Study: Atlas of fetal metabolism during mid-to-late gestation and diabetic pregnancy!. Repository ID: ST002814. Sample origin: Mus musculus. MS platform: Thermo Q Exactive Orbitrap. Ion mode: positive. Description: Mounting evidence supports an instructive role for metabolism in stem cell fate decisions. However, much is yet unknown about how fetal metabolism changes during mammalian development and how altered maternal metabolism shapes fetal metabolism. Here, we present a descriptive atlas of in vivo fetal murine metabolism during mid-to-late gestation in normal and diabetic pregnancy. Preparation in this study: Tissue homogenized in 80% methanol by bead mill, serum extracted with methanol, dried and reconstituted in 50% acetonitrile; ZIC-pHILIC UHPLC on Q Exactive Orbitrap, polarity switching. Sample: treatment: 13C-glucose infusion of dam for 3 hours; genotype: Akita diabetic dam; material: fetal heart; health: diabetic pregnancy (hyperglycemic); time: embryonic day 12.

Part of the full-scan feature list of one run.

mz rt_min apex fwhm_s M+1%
252.1434 7.98 4.1e4 636 -
160.0964 7.98 3.9e4 403 -
237.1954 7.98 3.5e4 162 -
149.1118 7.98 2.0e4 28 -
222.0284 8.03 2.0e5 29 -
297.5873 8.03 1.9e5 16 -
148.0545 8.03 1.5e5 32 -
203.1136 8.03 8.3e4 19 -
170.0416 8.03 7.8e4 28 -
417.1413 8.03 6.9e4 25 -
318.0466 8.03 6.7e4 19 -
175.1076 8.03 5.8e4 16 -
423.1814 8.03 5.2e4 73 -
83.0607 8.03 3.5e4 64 -
104.1062 8.03 2.5e4 25 -
351.1086 8.09 1.2e5 16 -
359.1673 8.09 1.1e5 16 -
336.1389 8.09 9.3e4 20 -
582.2086 8.09 6.3e4 16 -
373.0901 8.09 4.5e4 13 -
117.0658 8.09 3.8e4 25 -
304.0311 8.09 2.7e4 13 -
428.1774 8.14 1.2e5 28 -
381.1019 8.14 1.1e5 13 -
246.0787 8.14 8.2e4 41 -
144.0652 8.14 8.1e4 19 -
339.0918 8.14 7.5e4 16 -
384.1135 8.14 6.8e4 19 -
358.1209 8.14 6.1e4 16 -
165.1385 8.14 5.9e4 36 -
402.1532 8.14 4.7e4 23 -
102.1279 8.14 4.3e4 16 -
156.0243 8.14 4.2e4 52 -
610.2299 8.14 3.2e4 19 -
134.0269 8.14 3.1e4 16 -
379.1303 8.14 2.4e4 16 -
198.0366 8.20 1.1e5 16 -
88.0397 8.20 1.0e5 19 -
198.0842 8.20 9.1e4 16 -
116.0342 8.20 8.9e4 19 -
148.0792 8.20 8.9e4 32 -
238.0915 8.20 5.6e4 32 -
190.0254 8.20 5.2e4 16 -
246.1554 8.20 4.4e4 19 -
456.1991 8.20 4.4e4 16 -
250.0924 8.20 3.9e4 23 -
248.1692 8.20 3.3e4 130 -
263.0488 8.20 3.3e4 29 -
212.0681 8.20 2.5e4 79 -
114.0550 8.20 2.3e4 42 -
113.0710 8.20 2.0e4 19 -
444.1696 8.20 1.4e4 13 -
378.0683 8.25 8.1e4 16 -
178.0082 8.25 5.4e4 16 -
112.0506 8.25 3.7e4 23 -
298.0956 8.25 3.6e4 26 -
302.0626 8.25 3.5e4 26 -
329.1478 8.25 2.9e4 16 -
381.0781 8.25 2.8e4 19 -
308.0637 8.25 2.8e4 16 -
323.1010 8.25 2.6e4 22 -
450.1571 8.25 2.4e4 16 -
239.1860 8.25 2.3e4 29 -
187.0184 8.25 2.1e4 19 -
340.0278 8.25 1.9e4 32 -
195.0025 8.30 1.8e5 16 -
245.0603 8.30 1.7e5 13 -
212.1301 8.30 1.5e5 71 9
511.0949 8.30 1.3e5 16 -
560.0774 8.30 1.0e5 19 17
306.0576 8.30 8.3e4 16 -
156.0985 8.30 4.3e4 29 -
476.1604 8.30 3.0e4 19 -
156.0695 8.30 3.0e4 42 -
304.0992 8.30 2.8e4 13 -
271.1031 8.30 2.7e4 16 -
406.0892 8.30 2.6e4 16 -
406.1264 8.30 2.3e4 13 -
432.2363 8.30 1.8e4 133 -
576.1915 8.30 1.7e4 19 -
317.1532 8.30 1.6e4 103 -
111.0747 8.30 1.5e4 49 -
296.2574 8.30 1.2e4 107 -
311.1155 8.36 1.1e5 19 -
431.0714 8.36 1.1e5 19 12
306.0744 8.36 1.0e5 23 -
312.1189 8.36 8.4e4 19 -
190.0466 8.36 7.7e4 16 -
282.1175 8.36 7.1e4 19 -
176.0306 8.36 7.0e4 19 -
188.0547 8.36 6.0e4 19 -
316.1323 8.36 6.0e4 23 -
212.0100 8.36 6.0e4 32 -
260.0869 8.36 5.8e4 23 -
313.1225 8.36 4.4e4 23 -
156.0559 8.36 4.4e4 32 -
356.0858 8.36 4.4e4 23 -
216.9842 8.36 3.2e4 13 -
292.1018 8.36 3.0e4 26 -
212.1214 8.36 2.4e4 26 -
328.0566 8.36 2.3e4 13 -
365.2056 8.36 1.9e4 373 -
189.0581 8.36 1.5e4 16 -
184.0662 8.41 1.3e5 20 -
365.1042 8.41 1.2e5 35 14
205.0814 8.41 1.1e5 23 10
212.0125 8.41 1.0e5 55 -
383.2161 8.41 4.7e4 378 -
172.0714 8.41 3.5e4 26 -
288.0641 8.41 3.5e4 23 -
134.0809 8.41 2.8e4 26 -
255.0081 8.41 2.7e4 23 -
470.1420 8.41 2.4e4 29 -
314.1254 8.41 1.7e4 16 -
182.0444 8.41 1.5e4 13 -
81.0451 8.41 1.2e4 158 -
225.1225 8.41 1.1e4 83 -
212.1049 8.46 1.4e5 174 -
313.1745 8.46 4.4e4 400 -
347.0236 8.46 4.4e4 20 -
395.1078 8.46 4.0e4 16 -
442.1840 8.46 3.3e4 20 -
246.1328 8.46 2.3e4 223 -
191.1100 8.46 2.0e4 130 -
319.1319 8.46 1.4e4 59 -
282.0267 8.46 1.4e4 16 -
508.1070 8.46 1.4e4 16 -
198.1119 8.46 1.2e4 224 -
232.1172 8.46 1.1e4 23 -
92.0709 8.46 8.6e3 20 -
423.1292 8.52 1.4e5 16 -
234.0243 8.52 1.4e5 20 -
191.0657 8.52 1.1e5 20 -
819.1214 8.52 7.8e4 13 -
342.0683 8.52 6.7e4 16 -
423.0773 8.52 5.7e4 13 -
260.0522 8.52 5.3e4 20 -
158.0807 8.52 4.4e4 220 -
216.0138 8.52 4.3e4 20 -
343.1222 8.52 3.4e4 23 -
228.1224 8.52 3.3e4 240 -
300.0373 8.52 3.2e4 29 -
631.1334 8.52 2.7e4 13 -
380.1219 8.52 2.7e4 16 -
290.0193 8.52 2.7e4 16 -
256.0936 8.52 2.7e4 29 -
450.1259 8.52 2.6e4 23 -
317.0636 8.52 2.0e4 26 -
143.0812 8.52 1.9e4 459 -
215.1018 8.52 1.9e4 96 -
184.1415 8.52 1.8e4 42 -
195.0422 8.52 1.7e4 23 -
200.1277 8.52 1.4e4 56 -
405.0078 8.52 1.3e4 13 -
445.1113 8.52 1.3e4 16 -
791.1518 8.52 1.2e4 16 -
213.0629 8.52 1.2e4 23 -
151.0862 8.52 1.1e4 264 -
284.1329 8.52 1.1e4 89 -
218.1380 8.52 1.0e4 183 -
204.0860 8.58 1.9e5 16 -
212.1274 8.58 1.8e5 99 -
212.0839 8.58 1.7e5 110 -
630.0691 8.58 1.6e5 20 27
192.0320 8.58 1.2e5 23 13
256.1646 8.58 1.1e5 636 -
615.1523 8.58 9.4e4 20 -
614.1069 8.58 6.6e4 16 -
652.0507 8.58 4.6e4 16 -
171.0048 8.58 4.1e4 16 -
422.0345 8.58 3.2e4 16 -
613.1031 8.58 3.0e4 20 -
180.0864 8.58 2.8e4 46 -
188.0313 8.58 2.5e4 13 -
138.0546 8.58 2.5e4 20 -
515.1462 8.58 1.8e4 13 -
234.1077 8.58 1.4e4 20 -
104.0426 8.58 1.3e4 111 -
370.2323 8.58 1.1e4 203 -
128.0704 8.58 1.1e4 180 -
353.0608 8.63 1.1e5 16 -
235.0918 8.63 7.2e4 20 -
262.1023 8.63 5.3e4 26 20
382.1329 8.63 5.3e4 23 -
428.0352 8.63 5.2e4 23 -
561.1956 8.63 4.4e4 23 48
212.1235 8.63 3.6e4 26 -
272.0868 8.63 3.0e4 23 -
262.0678 8.63 2.7e4 20 -
310.0951 8.63 1.9e4 42 -
422.2227 8.63 1.7e4 16 -
185.1167 8.63 1.1e4 511 -
173.1167 8.63 1.1e4 114 -
253.1790 8.63 1.0e4 13 -
749.1056 8.68 9.0e4 16 36
771.0875 8.68 4.3e4 16 -
890.1241 8.68 3.4e4 13 -
212.1110 8.68 3.1e4 100 -
375.0428 8.68 2.8e4 13 -
241.0482 8.68 2.8e4 16 -
157.0967 8.68 2.1e4 314 -
169.0239 8.68 1.9e4 13 -
611.2305 8.68 1.8e4 20 -
466.0604 8.68 1.7e4 13 -
212.0584 8.74 9.9e4 13 -
212.1751 8.74 9.2e4 36 -
422.1249 8.74 5.8e4 23 -
156.0974 8.74 4.2e4 30 -
212.0719 8.74 4.0e4 23 -
212.1142 8.74 4.0e4 70 -
142.0065 8.74 2.7e4 16 -
142.0199 8.74 2.7e4 13 -
156.1281 8.74 2.4e4 75 -
142.0712 8.74 2.1e4 20 -
275.1702 8.74 1.7e4 16 -
245.0888 8.74 1.4e4 26 -
156.0875 8.74 1.3e4 43 -
323.1802 8.74 1.1e4 16 -
186.1119 8.74 1.0e4 586 -
325.0912 8.79 8.8e4 23 -
565.0818 8.79 8.0e4 16 -
268.1018 8.79 6.5e4 23 -
157.0736 8.79 5.6e4 75 -
220.0029 8.79 4.8e4 33 -
204.1338 8.79 4.2e4 20 -
587.0653 8.79 4.0e4 16 -
212.1788 8.79 3.8e4 56 -
221.0762 8.79 3.3e4 19 -
319.1600 8.79 2.9e4 13 -
466.0191 8.79 2.8e4 16 -
156.0832 8.79 2.8e4 59 -
156.1010 8.79 2.3e4 62 -
261.1544 8.79 2.2e4 16 -
234.1443 8.79 2.1e4 30 -
289.1609 8.79 2.1e4 23 -
541.1620 8.79 1.8e4 16 -
348.9900 8.79 1.6e4 20 -
488.0010 8.79 1.5e4 13 -
184.0081 8.79 1.4e4 20 -
156.0496 8.79 1.3e4 20 -
311.1709 8.79 1.3e4 16 -
170.1284 8.79 1.1e4 146 -
449.1083 8.79 1.1e4 23 -
189.1481 8.79 1.1e4 121 -
431.0895 8.79 9.7e3 16 -
321.0003 8.79 9.3e3 13 -
242.1854 8.79 7.9e3 20 -
276.1545 8.85 1.5e5 26 14
446.0451 8.85 1.3e5 20 -
232.1397 8.85 1.1e5 23 -
327.0078 8.85 9.9e4 26 -
205.0344 8.85 9.9e4 30 -
349.0530 8.85 9.0e4 23 16
375.0947 8.85 6.2e4 30 -
212.1169 8.85 4.2e4 33 -
343.0109 8.85 3.8e4 23 -
494.1317 8.85 3.8e4 20 -
468.0276 8.85 3.8e4 20 -
179.9818 8.85 3.2e4 30 -
262.0254 8.85 3.0e4 26 -
142.0086 8.85 3.0e4 20 -
136.0966 8.85 3.0e4 23 -
490.0714 8.85 2.8e4 17 -
142.0205 8.85 2.8e4 17 -
392.1106 8.85 2.7e4 20 -
364.9927 8.85 2.7e4 23 -
220.9987 8.85 2.2e4 26 -
290.0834 8.85 2.2e4 20 -
609.0461 8.85 2.0e4 13 -
260.9915 8.85 1.9e4 23 -
205.0220 8.85 1.8e4 23 -
116.1070 8.85 1.7e4 53 -
462.0089 8.85 1.7e4 13 -
120.9660 8.85 1.7e4 33 -
362.0177 8.85 1.6e4 13 -
312.1305 8.85 1.5e4 23 -
143.0231 8.85 1.5e4 16 -
231.0260 8.85 1.5e4 23 -
326.9960 8.85 1.3e4 17 -
129.0656 8.85 9.5e3 198 -
185.9898 8.90 1.3e5 33 -
217.1540 8.90 5.9e4 23 -
445.1635 8.90 3.2e4 30 -
246.0482 8.90 3.0e4 23 -
293.0833 8.90 2.6e4 20 -
516.1141 8.90 2.4e4 20 -
245.0140 8.90 1.8e4 20 -
137.0454 8.90 1.7e4 13 -
201.9640 8.90 1.4e4 26 -
372.0440 8.90 1.3e4 20 -
200.0185 8.90 1.2e4 13 -
342.9730 8.90 1.1e4 17 -
368.1666 8.90 1.1e4 20 -
335.0725 8.95 5.9e4 20 -
184.0237 8.95 5.7e4 23 -
183.1488 8.95 4.0e4 30 -
156.0698 8.95 2.9e4 46 -
207.9720 8.95 2.7e4 30 -
262.1383 8.95 2.3e4 23 -
248.0520 8.95 2.0e4 30 -
241.9849 8.95 2.0e4 33 -
465.0762 8.95 1.9e4 13 -
171.0875 8.95 1.5e4 76 -
213.0151 8.95 1.4e4 43 -
139.0499 8.95 1.3e4 466 -
146.1648 9.01 1.8e5 43 8
338.0846 9.01 1.2e5 33 10
186.1596 9.01 9.1e4 23 10
161.1280 9.01 9.1e4 30 -
324.0579 9.01 9.0e4 23 -
212.0741 9.01 4.7e4 63 -
205.0815 9.01 4.4e4 20 -
522.2013 9.01 4.2e4 23 -
88.1124 9.01 3.3e4 26 -
262.1497 9.01 2.8e4 36 -
527.1566 9.01 2.1e4 27 -
227.0627 9.01 1.9e4 13 -
173.1645 9.01 1.9e4 23 -
697.2146 9.01 1.5e4 13 -
89.0713 9.01 1.4e4 172 -
253.0077 9.01 1.2e4 17 -
397.0766 9.01 1.1e4 26 -
155.1175 9.01 9.7e3 17 -
336.1918 9.01 8.4e3 27 -
113.0710 9.01 8.3e3 82 -
304.1604 9.07 5.7e4 27 -
209.0684 9.07 5.6e4 26 -
588.0850 9.07 5.0e4 17 -
402.0547 9.07 3.3e4 23 -
389.1304 9.07 3.2e4 17 -
346.0391 9.07 2.9e4 27 -
216.0659 9.07 2.3e4 33 -
424.0366 9.07 1.9e4 23 -
190.1183 9.07 1.7e4 17 -
112.0506 9.07 1.3e4 30 -
629.2047 9.07 1.3e4 13 -
283.9661 9.07 1.3e4 20 -
193.0943 9.12 1.8e5 23 10
212.0619 9.12 1.4e5 37 7
469.0482 9.12 6.6e4 17 -
178.0582 9.12 5.0e4 23 -
366.0796 9.12 3.9e4 26 -
219.0261 9.12 3.4e4 20 -
383.1144 9.12 2.3e4 13 -
188.1752 9.12 2.2e4 130 -
249.1439 9.12 2.2e4 20 -
218.1239 9.12 2.1e4 30 -
198.0965 9.12 2.0e4 20 -
285.0923 9.12 1.8e4 17 -
351.1860 9.12 1.7e4 13 -
405.1978 9.12 1.6e4 47 -
300.0356 9.12 1.6e4 17 -
260.0436 9.12 1.5e4 17 -
249.0455 9.12 1.2e4 17 -
180.1014 9.12 8.7e3 26 -
261.1202 9.18 5.0e4 78 -
212.1243 9.18 2.7e4 30 -
178.9922 9.18 2.1e4 17 -
301.0694 9.18 2.1e4 17 -
244.0658 9.18 1.4e4 17 -
246.0359 9.18 1.1e4 17 -
234.0369 9.18 1.1e4 17 -
92.0709 9.18 9.9e3 272 -
213.1228 9.18 9.6e3 65 -
211.8481 9.18 9.1e3 47 -
261.0362 9.23 1.7e5 23 19
191.0658 9.23 1.3e5 20 11
243.0258 9.23 8.8e4 23 20
212.0101 9.23 5.2e4 17 -
213.0474 9.23 3.8e4 17 -
304.9998 9.23 2.5e4 23 -
227.2220 9.23 2.0e4 33 -
380.1109 9.23 1.4e4 13 -
285.0245 9.23 1.4e4 17 -
280.0693 9.23 1.1e4 17 -
226.1540 9.23 1.0e4 17 -
234.0889 9.23 1.0e4 27 -
260.0523 9.23 9.7e3 17 -
273.0360 9.29 9.7e4 24 25
308.0734 9.29 4.5e4 17 -
219.0048 9.29 3.6e4 20 -
282.0997 9.29 3.5e4 30 -
237.0151 9.29 2.5e4 17 -
276.0462 9.29 2.4e4 17 -
290.1447 9.29 2.3e4 17 -
309.0763 9.29 1.6e4 17 -
316.0391 9.29 1.4e4 13 -
290.0628 9.29 1.4e4 17 -
335.0100 9.29 1.3e4 13 -
220.0079 9.29 1.3e4 13 -
347.1661 9.29 1.0e4 13 -
284.2938 9.29 7.3e3 27 -
313.0283 9.34 7.7e4 24 24
291.0465 9.34 4.0e4 20 -
408.1056 9.34 3.5e4 20 -
171.0049 9.34 8.6e3 13 -
524.1154 9.34 8.4e3 13 -
291.1289 9.40 1.8e5 17 24
243.1366 9.40 3.0e4 137 -
416.1108 9.40 2.8e4 27 -
